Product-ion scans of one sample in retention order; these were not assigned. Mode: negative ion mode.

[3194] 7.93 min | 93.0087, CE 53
strong (>30%): 65.015 93.010 87.607 64.814 82.338

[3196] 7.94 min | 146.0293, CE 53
strong (>30%): 91.991
medium (5-30%): 74.974 67.923 66.964 90.007

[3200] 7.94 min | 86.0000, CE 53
strong (>30%): 86.000
medium (5-30%): 70.243 61.968

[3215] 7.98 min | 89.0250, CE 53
strong (>30%): 89.025
weak (<5%): 71.014 87.009 67.597 74.690

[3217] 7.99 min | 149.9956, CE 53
strong (>30%): 149.995 106.006 91.989 105.344 80.424 58.389

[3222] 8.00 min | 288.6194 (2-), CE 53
strong (>30%): 96.961 79.958
medium (5-30%): 480.280 288.622 481.288 80.966 87.010
weak (<5%): 106.982

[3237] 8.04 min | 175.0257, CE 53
strong (>30%): 87.009 88.013 91.989 98.045 69.930 67.036

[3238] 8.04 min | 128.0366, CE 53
strong (>30%): 128.037
medium (5-30%): 97.474 114.380 81.469 55.627 67.502

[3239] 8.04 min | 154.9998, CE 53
strong (>30%): 111.022 55.019 91.992 57.006 115.060

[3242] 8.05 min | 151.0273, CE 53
strong (>30%): 108.022 110.261 72.659 52.010

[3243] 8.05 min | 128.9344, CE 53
strong (>30%): 91.990 84.944 90.512 87.210 67.447
medium (5-30%): 66.958 78.750 60.206 59.101

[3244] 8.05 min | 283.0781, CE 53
strong (>30%): 61.988 91.992 180.093 174.219
medium (5-30%): 51.025 55.985

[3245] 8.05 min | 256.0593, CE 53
strong (>30%): 91.992 112.859 67.951 81.968 85.946

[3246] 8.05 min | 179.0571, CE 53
strong (>30%): 91.993 105.075 59.564 163.283 130.013 113.422 103.414 175.423 68.144 77.680

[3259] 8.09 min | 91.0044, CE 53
strong (>30%): 84.331 62.917

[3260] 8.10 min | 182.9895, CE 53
strong (>30%): 68.996
medium (5-30%): 112.987

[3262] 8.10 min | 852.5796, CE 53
strong (>30%): 78.959 91.992 852.588
medium (5-30%): 792.557 259.239 96.961 281.248 314.070

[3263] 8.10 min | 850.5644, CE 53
strong (>30%): 78.959 850.568
medium (5-30%): 790.544 91.992 354.131 581.656 757.389

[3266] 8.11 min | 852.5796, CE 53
strong (>30%): 78.959
medium (5-30%): 794.574 283.265 91.989 470.752 430.023

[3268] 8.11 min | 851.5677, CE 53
strong (>30%): 91.990 78.959 851.569
medium (5-30%): 91.996 791.547 148.119 88.116

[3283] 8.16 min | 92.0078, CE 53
strong (>30%): 80.720 63.379 55.976

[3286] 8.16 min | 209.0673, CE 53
strong (>30%): 91.991
medium (5-30%): 59.014 75.527 92.427 79.569

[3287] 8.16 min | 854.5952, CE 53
strong (>30%): 78.960 91.992
medium (5-30%): 283.266 229.973 343.413 517.732 116.848 100.077 133.981

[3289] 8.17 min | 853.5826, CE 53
strong (>30%): 78.959 853.587 91.992 625.880 303.907 394.959 427.210 409.368 85.040 157.076 111.083 64.922

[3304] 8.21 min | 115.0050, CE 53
strong (>30%): 91.990 65.267 71.014 105.503 52.126 98.469 68.862 59.498 62.748

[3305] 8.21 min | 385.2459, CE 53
strong (>30%): 385.244 116.073 171.152 91.991
medium (5-30%): 87.057 270.218 309.893 147.902 77.063

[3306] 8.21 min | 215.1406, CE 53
strong (>30%): 215.139 91.993 62.717 72.695 67.905 61.209 50.254
medium (5-30%): 50.121

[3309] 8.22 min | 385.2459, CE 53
strong (>30%): 122.130 75.299 318.738 80.702 189.269 61.043 96.763

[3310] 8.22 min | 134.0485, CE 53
strong (>30%): 110.925 91.990 116.009 52.969

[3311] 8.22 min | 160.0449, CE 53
strong (>30%): 139.787 76.773 100.409 56.930

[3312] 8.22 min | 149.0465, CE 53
strong (>30%): 122.032 91.991 83.068 106.999

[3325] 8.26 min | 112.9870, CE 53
strong (>30%): 68.996
weak (<5%): 92.816

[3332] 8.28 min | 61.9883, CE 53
strong (>30%): 61.988

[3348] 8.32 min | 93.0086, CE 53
strong (>30%): 90.394 61.684 62.612 56.147 57.054

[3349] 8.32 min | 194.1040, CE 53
strong (>30%): 91.992 173.096 79.905 100.964 53.065

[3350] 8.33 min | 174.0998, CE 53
strong (>30%): 91.994 91.988 174.100 156.077 75.013
medium (5-30%): 73.107

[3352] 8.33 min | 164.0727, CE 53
strong (>30%): 91.993 148.050 70.886 91.488 91.337 58.318 56.520

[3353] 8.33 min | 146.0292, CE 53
strong (>30%): 91.993
medium (5-30%): 82.113 106.348 107.511 125.993 54.495 51.447

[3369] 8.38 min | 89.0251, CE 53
strong (>30%): 89.025
weak (<5%): 71.014 52.737 61.693 57.384

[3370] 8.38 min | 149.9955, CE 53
strong (>30%): 62.586 74.553 85.680 67.950 63.289 50.413 57.466 62.425

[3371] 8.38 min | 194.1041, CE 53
strong (>30%): 91.993 55.079 62.124

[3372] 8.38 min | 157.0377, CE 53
strong (>30%): 91.990 146.109 90.016 134.872 126.981

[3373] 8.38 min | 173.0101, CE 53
strong (>30%): 91.993 64.391 71.331 80.661 67.828 60.643 57.482

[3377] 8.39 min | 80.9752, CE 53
strong (>30%): 51.409 61.330 79.162 62.668 53.066 61.333 57.907

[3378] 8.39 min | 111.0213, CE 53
strong (>30%): 111.022 70.572 72.027 54.446

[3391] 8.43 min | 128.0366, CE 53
strong (>30%): 128.036 91.992
medium (5-30%): 79.111 88.224 90.784 101.435 87.791 58.556 50.261 51.799

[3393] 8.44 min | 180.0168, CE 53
strong (>30%): 91.990 92.985
medium (5-30%): 99.222 115.404 57.555 90.218 144.582 60.748 85.676 53.847 51.416

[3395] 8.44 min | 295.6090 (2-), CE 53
strong (>30%): 96.961 79.958 91.990
medium (5-30%): 494.256 91.996 295.610 208.005 471.341 329.377 254.935 240.441 514.604 223.261 310.235 499.570 188.014 548.639 167.244 189.075 164.737 122.109 85.224

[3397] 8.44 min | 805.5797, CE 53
strong (>30%): 78.959 91.989 805.577
medium (5-30%): 419.372 444.867 261.025 445.665 456.097 67.909

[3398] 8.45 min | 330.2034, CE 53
strong (>30%): 130.089 91.992 330.207 147.105 159.046 62.045
medium (5-30%): 50.984

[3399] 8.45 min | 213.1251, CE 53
strong (>30%): 91.989 91.994 209.812 70.371 156.282 111.822 78.440

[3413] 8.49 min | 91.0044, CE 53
strong (>30%): 61.827 63.892 66.134 55.216 60.113

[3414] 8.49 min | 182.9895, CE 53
strong (>30%): 68.996
medium (5-30%): 112.987

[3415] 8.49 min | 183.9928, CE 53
strong (>30%): 68.996 69.999
medium (5-30%): 113.990 91.989 84.982 84.007 145.047 133.969 88.986

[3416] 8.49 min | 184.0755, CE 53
strong (>30%): 68.996 70.000
medium (5-30%): 113.991 91.993 91.989 112.987 72.988 136.854 57.904

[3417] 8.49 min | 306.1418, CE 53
strong (>30%): 97.006 91.990 88.940 70.900

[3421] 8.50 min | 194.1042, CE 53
strong (>30%): 91.988 91.994 103.938 117.053 53.023 64.944

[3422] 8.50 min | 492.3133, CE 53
strong (>30%): 91.989 91.995 84.702 60.094 71.777 88.958

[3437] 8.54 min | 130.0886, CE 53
strong (>30%): 130.089
medium (5-30%): 109.890 128.431
weak (<5%): 90.106 50.750 97.299 75.248 78.394 57.211 75.229

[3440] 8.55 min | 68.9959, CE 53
strong (>30%): 61.142 66.600 63.658 57.881

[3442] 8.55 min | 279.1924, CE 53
strong (>30%): 130.089 91.989 128.145 272.970

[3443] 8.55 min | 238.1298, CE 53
strong (>30%): 89.025 91.992
medium (5-30%): 143.985 79.900 77.926 55.904 66.923

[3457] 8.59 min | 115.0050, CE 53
strong (>30%): 61.212 65.749

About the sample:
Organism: Mus musculus
Instrument: Thermo Q Exactive Orbitrap
Preparation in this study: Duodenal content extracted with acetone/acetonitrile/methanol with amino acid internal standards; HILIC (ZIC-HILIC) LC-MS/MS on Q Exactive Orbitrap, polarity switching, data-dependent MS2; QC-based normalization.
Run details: time: 4 h after injection; treatment: vehicle (saline); material: duodenum intestinal content; treatment group: Vehicle; chromatography: HILIC; Merck SeQuant ZIC-HILIC (150 x 2.1 mm, 5 µm)
Dataset: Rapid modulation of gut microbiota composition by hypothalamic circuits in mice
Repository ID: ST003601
